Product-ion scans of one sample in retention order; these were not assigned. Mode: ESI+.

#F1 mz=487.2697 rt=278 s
487.2697	999
485.2633	33
484.7630	155
484.2639	203
481.2647	65
463.2542	33
462.7451	51
462.2545	70
449.2429	50
437.2443	49
405.2119	59
393.2133	127
377.1574	32
349.1878	71
305.1599	51
277.0988	49
263.1340	31
263.0862	29
233.0730	49
229.1571	31
173.0811	30
133.0887	60

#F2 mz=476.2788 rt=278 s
450.2519	235
449.2427	488
438.2406	226
437.2427	999
405.2149	567
393.2156	818
375.1962	235
361.1855	436
349.1874	680
317.1596	299
305.1626	393
261.1325	268
230.1606	353
229.1573	881
221.1394	249
217.1055	194
177.1144	561
173.0799	214
144.0807	219
133.0885	561
120.0825	593
101.0601	231

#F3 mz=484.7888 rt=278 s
483.1814	378
481.2675	721
462.2507	762
450.2498	409
449.2401	989
437.2384	573
405.2145	792
396.2151	409
393.2145	850
350.1912	401
349.1883	959
306.1646	406
305.1612	903
277.0970	595
261.1337	507
239.1537	653
233.0740	719
217.1071	368
207.1199	363
189.0448	482
144.0802	583
133.0880	999

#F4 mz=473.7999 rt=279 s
472.2130	337
449.2428	530
437.2458	999
405.2143	463
393.2118	548
361.1918	325
349.1884	766
305.1645	523
261.1372	610
230.1629	267
229.1572	899
219.1546	265
196.1122	736
178.0976	303
177.1140	383
145.0885	391
136.0774	387
134.0897	433
133.0901	824
132.0869	367
130.0864	281
120.0841	817

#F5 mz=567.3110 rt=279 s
567.3067	999
565.8074	186
565.3016	267
564.8007	191
564.3009	200
559.9214	96
543.2807	124
454.2481	72
437.2431	86
393.2138	117
375.2105	78
349.1862	69
341.1686	71
305.1616	83
277.0996	80
261.1303	90
243.1236	74
217.1049	75
195.0673	72
177.1114	86
137.0611	77
133.0878	152

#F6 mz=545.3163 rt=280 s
543.8060	305
520.2715	288
437.2395	280
422.2155	423
416.1130	298
390.7043	290
377.1211	275
305.1489	429
287.1504	385
261.1662	277
261.1352	293
237.1392	269
219.1392	269
219.1189	282
214.1260	295
185.1657	269
177.1141	388
155.0749	300
148.1239	275
136.0786	619
133.0881	999
120.0823	300

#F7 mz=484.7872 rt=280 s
481.2740	486
462.2448	999
438.2447	400
394.1104	430
393.2122	596
361.1860	411
349.1899	494
343.1772	580
305.1605	577
261.1350	569
243.1462	426
233.0782	392
217.1070	524
215.1380	524
205.1033	381
177.1157	558
167.0651	403
165.0560	396
136.0781	566
133.0880	935
133.0663	411
120.0852	449

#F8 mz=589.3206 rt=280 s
589.3218	999
587.8191	128
587.3209	141
586.8130	297
586.3086	125
393.2218	158
345.1895	94
305.1522	126
262.1288	97
261.1381	92
229.1609	128
217.1192	156
199.1837	105
187.1130	95
182.0834	95
177.1123	141
173.0841	92
159.0976	104
137.0626	89
136.0802	111
133.0703	147
120.0809	101

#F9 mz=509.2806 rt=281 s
509.2801	999
507.2738	71
506.7760	131
506.2739	160
493.2657	52
484.7612	52
484.2636	30
481.2654	45
449.2403	54
437.2416	53
414.3442	140
405.2126	43
393.2133	83
349.1874	57
305.1603	48
277.0974	35
171.1150	36
166.0914	31
133.0900	36
129.0318	33
126.0943	29
120.0821	40

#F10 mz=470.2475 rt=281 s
470.2455	999
467.7466	88
467.2337	70
445.7314	75
375.1997	97
347.1624	103
301.1056	71
281.1314	82
264.1653	72
264.1253	68
263.1212	62
243.1221	62
241.0921	98
228.0960	67
196.1106	82
159.0936	117
150.0569	338
137.0291	63
136.0765	83
133.0903	76
130.0677	133
99.0443	63

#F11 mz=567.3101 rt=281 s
567.3071	999
565.8005	167
565.2985	276
564.8002	365
564.2952	211
555.2969	58
479.2510	75
437.2395	93
403.1978	64
393.7078	55
393.2166	107
349.1925	94
335.1448	56
305.1598	69
287.1544	61
277.1636	63
261.1370	120
217.1091	157
177.1167	68
155.0753	67
133.0867	119
120.0828	69

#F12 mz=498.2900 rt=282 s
494.2679	298
493.2693	909
482.2834	208
481.2706	784
449.2385	440
438.2485	178
437.2442	902
405.2122	694
394.2148	279
393.2131	569
361.1855	387
350.1929	192
349.1897	669
305.1580	484
261.1331	307
233.0722	194
217.1092	254
177.1147	394
145.0887	213
133.0881	999
120.0832	192
101.0633	183

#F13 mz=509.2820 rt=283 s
509.2802	999
507.2713	38
506.7762	132
506.2741	205
484.2453	37
481.2720	68
462.7357	30
450.2445	33
449.2415	52
437.2416	81
414.3442	44
405.2115	39
393.2142	71
375.2140	33
361.1895	54
349.1862	35
305.1597	63
243.1198	32
229.1566	47
217.1080	53
164.0514	33
120.0823	46

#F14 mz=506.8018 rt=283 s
494.2668	430
493.2664	799
484.7632	517
484.2645	378
481.2668	892
463.2566	401
449.2376	621
437.2395	693
419.2245	375
405.2144	615
393.2119	999
352.1692	361
350.1919	355
307.1128	413
306.1577	450
305.1666	543
261.1340	494
200.1422	413
177.1144	667
166.0882	719
133.0878	805
120.0850	450

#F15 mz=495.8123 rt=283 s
494.2753	262
493.2640	362
481.2641	252
449.2414	229
438.2495	212
437.2401	999
405.2183	231
393.2152	735
349.1869	603
331.1734	244
305.1581	556
233.1678	275
217.1042	210
215.1435	356
187.1445	418
185.1052	208
183.1129	202
177.1147	408
175.0982	210
133.0886	580
120.0822	269
102.0708	277

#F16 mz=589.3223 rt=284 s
589.3195	999
587.8167	138
587.3199	253
586.8082	238
586.3138	191
565.2985	63
437.2402	90
405.2231	45
393.2100	81
391.1982	48
349.1858	77
305.1628	117
277.0957	50
261.1331	105
233.0689	76
195.1257	59
194.1246	98
177.1121	96
173.0834	64
166.0541	56
134.0917	46
133.0897	140

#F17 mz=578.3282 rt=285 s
517.2728	295
481.2683	293
479.2377	264
393.2132	617
366.0880	253
349.1819	391
317.1511	295
305.1638	318
281.1332	282
261.1359	449
243.1278	304
229.1582	304
229.1237	278
217.1077	588
189.1208	304
173.1332	266
173.0826	338
155.0700	451
143.1182	253
133.0879	999
132.0805	324
111.0479	382

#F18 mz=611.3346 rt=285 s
611.3326	999
609.3347	122
608.8243	325
437.2378	160
398.1810	92
387.0701	89
361.1726	93
349.1863	163
331.1653	92
317.1547	86
305.1643	117
283.1803	112
269.0581	104
265.1029	103
235.1078	94
217.1101	89
177.1159	187
173.0831	90
155.0717	122
133.0842	168
120.0811	102
111.0467	161

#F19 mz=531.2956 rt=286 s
531.2953	999
529.2965	42
528.7906	115
528.2878	103
525.3012	28
506.2767	30
494.2700	20
493.2712	56
482.2715	19
481.2729	45
449.2432	21
438.2473	22
437.2407	61
393.2166	52
361.1841	26
349.1871	49
305.1606	27
261.1350	24
233.0723	27
159.0923	19
133.0882	38
120.0820	26

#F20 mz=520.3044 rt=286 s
494.2639	293
493.2688	616
482.2706	312
481.2672	987
449.2383	610
437.2411	928
405.2148	460
393.2177	690
361.1911	435
349.1858	894
317.1587	403
305.1614	659
261.1352	417
217.1085	312
196.1088	600
178.1010	335
177.1148	877
145.0908	383
144.0817	435
136.0796	410
133.0882	999
120.0847	323

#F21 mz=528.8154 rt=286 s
525.2982	475
506.7738	292
493.2677	335
481.2674	543
449.2409	475
438.2491	242
437.2415	999
393.2180	421
361.1959	197
349.1856	337
321.1208	202
305.1589	380
277.0978	248
261.1297	299
177.1153	312
166.0940	373
164.0759	211
145.0895	341
144.0800	335
136.0783	241
133.0887	768
120.0831	319

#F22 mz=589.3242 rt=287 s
589.3224	999
587.8231	89
587.3152	142
586.8133	137
586.3118	118
565.2993	49
481.2636	67
437.2403	116
393.2146	68
305.1549	51
287.1546	54
261.1304	75
243.1264	50
217.1039	63
199.0975	65
177.1125	92
155.0721	120
153.0540	63
151.1021	60
133.0880	243
111.0458	64
99.0488	51

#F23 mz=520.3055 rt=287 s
493.2699	538
481.2672	894
449.2393	828
437.2392	999
393.2163	746
361.1895	309
349.1910	353
305.1653	442
268.1227	377
261.1335	328
229.1620	388
217.1046	372
196.1129	634
181.0970	288
180.1048	363
178.0959	297
177.1162	679
145.0874	353
136.0790	292
133.0894	732
129.1027	285
101.0578	290

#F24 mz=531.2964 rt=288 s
531.2963	999
529.2892	59
528.7919	100
528.2889	110
525.2864	38
507.2899	52
494.2823	36
493.2737	47
482.2660	33
481.2669	72
449.2398	56
438.2483	36
437.2434	43
349.1846	55
298.1439	29
261.1307	30
217.1094	51
207.1137	31
166.0913	36
160.1011	30
136.0777	40
133.0900	63

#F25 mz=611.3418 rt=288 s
611.3366	999
609.8361	87
609.3286	176
608.8278	138
608.3277	150
487.2649	52
486.2667	116
481.2675	40
471.2743	50
470.2732	148
437.2435	40
393.2130	56
349.1896	36
345.1848	143
344.1773	62
305.1644	75
261.1362	64
217.1072	60
177.1165	61
155.0709	35
133.0892	114
126.0993	37

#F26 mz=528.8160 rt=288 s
527.2318	453
525.2911	490
507.2859	999
475.2602	336
464.2603	417
437.2444	962
409.2241	380
361.1847	347
350.1891	372
349.1957	505
321.1250	479
283.1830	380
277.1378	368
277.0966	402
261.1317	354
251.0910	420
239.1630	354
177.1151	442
166.0572	368
136.0780	387
133.0902	697
120.0832	608

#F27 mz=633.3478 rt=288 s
633.3464	999
631.3424	232
630.8426	127
630.3419	108
481.2807	98
437.2495	88
413.1590	67
393.2166	82
349.1864	78
261.1292	126
258.1584	90
245.0873	65
243.1246	67
215.1441	83
209.0808	68
200.1430	71
180.1079	65
170.0616	71
159.0934	80
155.0786	99
120.0826	73
111.0499	103

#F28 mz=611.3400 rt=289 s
611.3363	999
609.8309	83
609.3279	180
608.8320	194
608.3234	125
486.2697	112
471.2736	53
470.2729	118
469.2591	32
437.2441	50
393.2120	68
349.1915	35
345.1854	173
344.1801	85
343.1703	49
305.1636	70
287.1503	37
243.1284	34
217.1080	40
177.1160	77
155.0715	44
133.0886	80

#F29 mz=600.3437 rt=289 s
598.3526	266
598.2687	251
481.2708	578
438.2413	244
437.2387	913
393.2167	595
350.1925	380
349.1913	859
331.1778	240
305.1628	828
283.1802	238
261.1336	724
243.1266	463
221.1448	316
215.1476	357
199.0942	264
178.1142	318
177.1153	420
145.0873	290
133.0882	999
120.0822	249
111.0453	335

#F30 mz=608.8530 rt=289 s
586.3064	328
525.2982	243
523.2822	202
487.2631	234
486.2669	522
481.2681	249
471.2743	284
470.2695	604
437.2424	350
415.2108	218
394.2166	273
393.2144	388
349.1830	281
345.1856	610
344.1770	612
343.1736	249
305.1621	435
261.1334	342
199.0990	263
177.1160	598
133.0888	999
113.0611	276

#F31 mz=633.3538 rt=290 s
633.3490	999
631.8441	74
631.3447	131
630.8457	195
630.3434	215
437.2489	64
393.2151	106
349.1901	65
305.1629	57
287.1562	65
261.1361	68
243.1264	66
217.1041	53
200.1414	49
199.0991	54
189.0445	50
177.1146	96
155.0730	52
133.0885	238
131.0736	61
111.0462	60
95.0502	53

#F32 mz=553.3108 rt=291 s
553.3117	999
551.3071	61
550.8055	93
550.3026	117
537.2979	31
525.2943	32
494.2725	26
493.2704	44
482.2675	36
481.2669	53
438.2446	35
437.2429	55
393.2157	61
360.1844	31
350.1934	27
245.1351	27
233.0722	38
198.1254	33
177.1149	37
172.0872	28
136.0792	44
133.0904	50

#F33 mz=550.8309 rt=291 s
537.3011	624
528.2942	411
493.2766	540
481.2697	999
449.2478	423
437.2389	477
393.2187	633
371.2459	321
361.1841	615
298.1409	369
292.1376	330
277.0994	522
261.1694	471
261.1311	429
240.1049	354
233.0659	357
210.1146	447
205.0986	372
177.1145	546
177.0640	324
133.0887	513
120.0834	495

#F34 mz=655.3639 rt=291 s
655.3627	999
653.3557	94
652.8508	84
652.3537	166
569.3252	51
525.2947	40
482.2674	40
481.2681	74
437.2452	67
393.2118	74
353.1681	38
349.1877	53
305.1621	65
287.1535	47
243.1292	53
221.1433	60
217.1080	38
177.1148	55
133.0881	61
129.1039	39
120.0820	47
110.0744	40

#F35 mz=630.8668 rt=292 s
608.3208	149
565.2872	240
526.3034	131
481.2691	242
461.2432	139
437.2439	521
393.2159	274
391.1907	155
350.2008	134
349.1902	317
305.1643	277
287.1577	182
283.1779	134
261.1359	187
243.1234	143
217.1095	247
199.1007	131
188.0703	141
177.1166	269
155.0714	277
144.0802	134
133.0887	999

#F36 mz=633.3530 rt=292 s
633.3494	999
631.8455	48
631.3453	100
630.8430	112
630.3428	129
611.3357	25
608.8278	39
525.3002	24
481.2649	43
437.2442	70
393.2143	74
349.1886	62
305.1632	54
261.1387	56
243.1321	36
233.0770	27
221.1429	25
217.1086	45
177.1155	75
175.1000	23
155.0711	25
133.0886	101

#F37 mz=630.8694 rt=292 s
628.2052	162
525.2939	311
484.2545	175
481.2713	549
438.2478	177
437.2415	682
394.2168	310
393.2157	449
349.1880	437
347.1807	214
331.1770	240
329.1508	169
305.1640	355
262.1383	174
261.1360	433
243.1287	173
229.1573	210
217.1095	161
177.1149	177
137.0631	215
133.0896	999
111.0488	177

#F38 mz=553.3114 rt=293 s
553.3115	999
551.3016	65
550.3037	180
525.2925	84
493.2688	66
423.2452	66
375.1181	64
349.1913	90
277.1224	85
251.0867	63
235.1436	66
230.1587	132
230.1206	97
215.1438	115
211.1014	69
181.0807	76
180.1010	69
177.1150	96
166.0879	73
159.0961	66
136.0794	84
133.0885	168

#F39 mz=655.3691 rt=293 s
655.3628	999
653.3555	89
652.8573	141
652.3588	230
481.2744	38
463.2631	47
440.0820	39
393.2188	75
331.1829	45
327.2042	38
305.1628	51
287.1558	39
261.1335	44
243.1253	82
239.1565	44
229.1589	40
221.1438	69
195.1252	39
177.1163	70
155.0729	98
133.0899	206
111.0530	48

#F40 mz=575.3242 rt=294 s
575.3260	999
573.3152	65
572.8176	126
572.3128	96
537.2911	59
525.3079	66
493.2734	42
481.2678	43
437.2451	62
399.1904	31
393.2109	55
349.1910	35
305.1616	72
292.1176	30
287.1464	33
261.1313	30
243.1304	32
192.1062	30
177.1194	49
144.0800	46
136.0769	51
133.0884	51

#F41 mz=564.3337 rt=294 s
537.2943	308
526.2932	358
525.2952	918
493.2708	272
481.2732	830
449.2509	343
440.2179	396
438.2411	272
437.2465	749
393.2159	400
373.1025	277
305.1682	415
272.1567	451
271.1464	601
265.1611	270
221.1451	343
217.1048	281
188.1052	315
177.1156	584
166.0918	322
133.0879	999
116.0825	279

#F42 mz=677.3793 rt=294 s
677.3760	999
675.3734	90
674.8694	101
674.3674	103
652.3621	42
548.2769	46
547.2800	38
482.2750	65
481.2701	73
473.2219	36
437.2449	56
393.2118	78
349.1880	72
331.1860	41
305.1614	69
302.1534	52
261.1364	55
229.1586	36
177.1155	54
155.0704	47
144.0782	57
133.0883	108

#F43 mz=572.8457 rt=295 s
571.2597	507
570.3273	322
569.3207	516
550.2992	537
525.2975	647
481.2720	641
468.1805	316
437.2376	999
405.2144	334
393.2104	389
349.1876	343
342.1133	346
277.1716	316
245.1341	297
194.1061	355
177.1144	401
173.1298	361
166.0915	343
159.0903	294
144.0789	304
133.0896	728
120.0839	370

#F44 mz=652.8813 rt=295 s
630.3531	291
609.3393	212
593.3204	234
525.3035	214
481.2709	465
463.2538	205
437.2441	590
393.2180	550
349.1897	621
341.1727	231
306.1615	263
305.1599	349
261.1371	415
243.1303	315
229.1564	241
217.1097	258
199.0992	261
195.1282	197
177.1184	618
137.0647	209
133.0870	999
131.0738	258

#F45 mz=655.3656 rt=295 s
655.3638	999
653.8625	28
653.3610	71
652.8549	125
652.3575	132
525.2927	27
481.2708	33
438.2531	21
437.2420	47
393.2172	47
350.1886	21
349.1859	50
305.1602	33
287.1555	23
261.1353	31
217.1122	20
199.0989	26
177.1154	36
155.0729	30
137.0646	21
133.0885	58
111.0475	20

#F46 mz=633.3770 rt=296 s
631.8470	169
631.3433	206
630.8438	288
630.3418	131
512.2449	128
481.2681	150
469.2669	157
344.1778	503
343.1705	337
287.1490	133
243.1225	226
199.0993	257
195.1271	247
177.1152	722
175.1005	172
155.0735	259
151.0964	150
137.0649	157
133.0888	999
125.0645	145
113.0632	209
111.0454	192

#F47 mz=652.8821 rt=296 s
565.2957	165
525.2964	535
481.2721	410
438.2532	173
437.2440	765
394.2166	166
393.2155	401
349.1873	693
305.1628	398
287.1575	211
261.1312	451
243.1239	229
239.1486	178
221.1400	217
217.1080	267
177.1141	418
173.0823	180
155.0728	346
137.0618	199
134.0910	340
133.0885	999
131.0736	187

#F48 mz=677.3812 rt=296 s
677.3756	999
675.8794	51
675.3679	79
674.8657	106
674.3669	83
652.3508	63
525.3038	58
481.2653	51
437.2406	84
419.2320	45
393.2139	55
350.1404	61
349.1856	48
287.1557	58
283.1786	61
263.1019	55
243.1242	46
239.1465	47
177.1155	133
133.0882	234
131.0724	61
111.0469	51

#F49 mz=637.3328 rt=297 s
637.3321	399
512.2486	143
470.2670	73
469.2642	194
345.1816	243
344.1783	999
343.1704	372

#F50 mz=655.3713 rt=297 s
655.3619	999
653.3604	106
652.8513	140
652.3467	104
481.2659	60
437.2444	40
393.2157	64
375.2048	43
349.1876	57
332.1846	38
331.1802	41
261.1368	51
195.1254	50
178.1180	45
177.1149	192
173.0764	42
155.0706	90
137.0631	46
133.0886	316
131.0730	41
111.0458	54
99.0452	50

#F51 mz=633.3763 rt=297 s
630.8398	48
630.3383	66
512.2456	144
470.2707	46
469.2633	130
468.2594	48
437.2328	51
371.2335	41
344.1781	999
343.1706	332
313.1644	41
305.1659	42
287.1501	67
271.1483	49
239.1555	43
210.0908	44
177.1161	87
155.0751	59
137.0603	55
133.0890	235
126.0912	42
111.0468	61

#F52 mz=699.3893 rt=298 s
699.3897	999
697.8856	37
697.3838	33
696.8784	68
696.3777	93
525.2959	44
481.2673	56
438.2422	43
437.2430	88
421.1609	32
393.2114	100
349.1899	33
305.1605	56
261.1350	84
230.1182	34
221.1380	34
219.1203	36
177.1137	43
159.0928	33
155.0734	47
133.0880	94
111.0496	42

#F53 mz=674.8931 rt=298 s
652.3552	250
569.3177	212
565.2881	250
525.2963	428
481.2691	703
437.2420	471
394.2169	222
393.2164	379
389.1859	196
349.1882	518
331.1782	410
305.1609	380
261.1337	460
243.1242	288
221.1425	202
217.1075	385
177.1148	821
175.0998	267
155.0742	219
133.0891	999
99.0449	328
95.0520	196

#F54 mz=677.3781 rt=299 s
677.3760	999
675.8724	43
675.3716	111
674.8683	159
674.3671	147
652.3600	22
569.3207	27
525.2937	40
482.2755	26
481.2718	56
437.2436	56
419.2289	20
393.2103	49
349.1877	44
305.1634	42
277.1016	19
261.1356	36
217.1056	43
199.1019	39
177.1178	52
137.0632	21
133.0890	98

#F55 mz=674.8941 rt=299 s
652.8614	192
569.3177	207
525.2917	259
503.2547	201
481.2668	725
437.2426	745
394.2168	195
393.2170	464
375.1991	225
350.1850	232
349.1894	634
331.1755	192
305.1608	884
287.1533	195
261.1351	429
243.1291	336
229.1572	268
217.1110	247
177.1141	743
155.0707	407
133.0886	999
113.0639	206

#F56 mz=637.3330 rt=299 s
637.3358	340
583.3196	40
513.2412	41
512.2471	172
510.2214	51
470.2641	51
469.2635	165
346.1866	57
345.1803	249
344.1765	999
343.1702	351
299.1787	40
271.1503	47
201.1178	51
134.1002	41
120.0835	40

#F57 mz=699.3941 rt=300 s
699.3881	999
697.8846	36
697.3832	76
696.8787	70
696.3762	156
525.3064	44
481.2715	91
437.2360	82
393.2218	40
349.1866	49
331.1785	52
287.1505	53
243.1243	43
221.1435	46
219.1212	39
195.1266	44
177.1154	147
163.0781	41
155.0719	56
133.0885	260
131.0716	66
127.0818	36

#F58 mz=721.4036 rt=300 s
721.4037	999
719.8971	41
719.3995	81
718.9005	131
718.3903	215
663.3310	35
569.3294	41
526.3054	32
525.2985	43
481.2684	64
437.2466	49
349.1850	78
306.1703	37
305.1580	38
287.1525	55
261.1323	68
229.1512	34
217.1126	36
177.1133	66
155.0751	45
133.0889	184
111.0454	34

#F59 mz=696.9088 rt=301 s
569.3234	220
482.2729	203
481.2702	419
437.2434	310
419.2316	270
393.2165	309
375.1920	152
350.1882	143
349.1850	304
331.1862	180
327.2057	161
305.1622	405
263.1455	324
261.1337	351
243.1220	158
239.1475	161
217.1087	200
199.1004	199
177.1164	714
155.0719	281
137.0618	184
133.0887	999

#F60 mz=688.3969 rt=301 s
655.3474	212
653.3525	175
569.3209	251
526.3210	175
525.2946	210
481.2701	549
438.2346	185
437.2396	829
393.2141	639
349.1894	270
305.1634	274
287.1538	299
261.1330	331
243.1284	268
221.1414	235
217.1087	285
199.1049	303
177.1160	467
136.0775	171
134.0928	202
133.0882	999
111.0451	238

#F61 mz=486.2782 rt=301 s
486.2813	270
482.2765	57
437.2476	91
387.1697	50
363.1064	61
362.1968	196
361.1937	999
359.1975	101
349.1499	61
345.1503	150
343.1834	95
305.1599	73
277.1057	53
251.0895	50
194.0864	51
187.1081	54
182.0894	62
178.0995	62
168.0706	69
138.0912	70
126.0914	63
108.0496	49

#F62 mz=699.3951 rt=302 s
699.3927	999
697.8858	37
697.3846	99
696.8886	96
696.3843	177
674.3597	20
569.3242	23
525.3002	39
481.2686	37
463.2634	18
438.2556	20
437.2404	52
393.2157	54
375.2100	24
349.1906	27
305.1628	50
287.1497	23
261.1371	28
217.1095	27
177.1148	69
133.0885	89
111.0468	19

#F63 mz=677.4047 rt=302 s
675.3684	200
674.8716	248
674.3743	374
481.2687	136
419.2347	147
393.2140	109
375.2084	121
349.1830	149
331.1816	124
327.2044	153
283.1794	167
261.1348	101
243.1288	232
239.1564	100
199.1017	102
177.1153	409
175.0994	120
155.0747	189
137.0633	156
133.0897	999
113.0635	120
111.0469	161

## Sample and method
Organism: Homo sapiens
Acquired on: maXis
Study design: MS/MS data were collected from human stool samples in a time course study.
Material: stool
Method: maXis instrument, MS/MS
Study: Human Stool Study from Human Stool
Keywords: Human, Time Course, Stool
